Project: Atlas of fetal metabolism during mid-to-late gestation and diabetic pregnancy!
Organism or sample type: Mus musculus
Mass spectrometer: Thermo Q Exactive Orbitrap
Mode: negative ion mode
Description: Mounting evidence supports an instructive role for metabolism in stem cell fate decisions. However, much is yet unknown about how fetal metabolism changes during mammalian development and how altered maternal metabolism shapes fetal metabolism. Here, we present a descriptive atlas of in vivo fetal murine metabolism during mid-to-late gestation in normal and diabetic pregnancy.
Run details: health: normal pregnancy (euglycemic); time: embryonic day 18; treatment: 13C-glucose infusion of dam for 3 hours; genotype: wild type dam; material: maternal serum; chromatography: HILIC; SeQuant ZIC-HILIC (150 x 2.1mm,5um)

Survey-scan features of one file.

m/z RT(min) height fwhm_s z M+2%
485.3375 1.58 5.7e5 20 - -
483.4392 1.58 5.3e5 11 - -
511.4703 1.58 5.0e5 11 - -
280.3253 1.58 4.5e5 22 - -
485.4217 1.58 3.9e5 28 - -
335.0583 1.58 3.8e5 17 - -
293.2104 1.58 3.0e5 22 - -
239.0584 1.58 2.0e5 23 - -
281.1205 1.63 5.6e5 25 - -
168.9877 1.63 5.5e5 11 - -
267.1950 1.63 5.1e5 19 - -
270.2062 1.63 4.6e5 22 - -
255.2641 1.63 4.3e5 16 - -
463.1631 1.63 4.0e5 17 - -
256.1251 1.63 3.4e5 25 - -
547.1330 1.63 2.7e5 26 - -
240.1592 1.67 5.9e5 17 - -
326.2684 1.67 5.9e5 25 - -
329.2314 1.67 5.2e5 22 - -
287.1848 1.67 4.5e5 11 - -
239.1276 1.67 3.6e5 20 - -
235.1325 1.67 3.5e5 14 - -
163.1112 1.67 2.7e5 14 - -
135.0397 1.67 2.4e5 11 - -
235.1691 1.67 2.3e5 20 - -
85.0278 1.67 2.1e5 39 - -
500.2755 1.72 5.3e5 17 - -
313.2366 1.72 4.9e5 17 - -
270.1697 1.72 4.6e5 14 - -
149.0226 1.72 4.5e5 11 - -
278.1235 1.72 3.9e5 19 - -
290.2112 1.72 3.1e5 19 - -
305.2215 1.72 2.7e5 14 - -
429.1924 1.72 2.0e5 14 - -
476.2759 1.76 5.5e5 17 - -
311.2212 1.76 5.1e5 17 - -
226.1434 1.76 4.5e5 14 - -
324.2167 1.76 4.1e5 17 - -
280.1971 1.76 3.9e5 19 - -
341.2788 1.76 3.7e5 25 - -
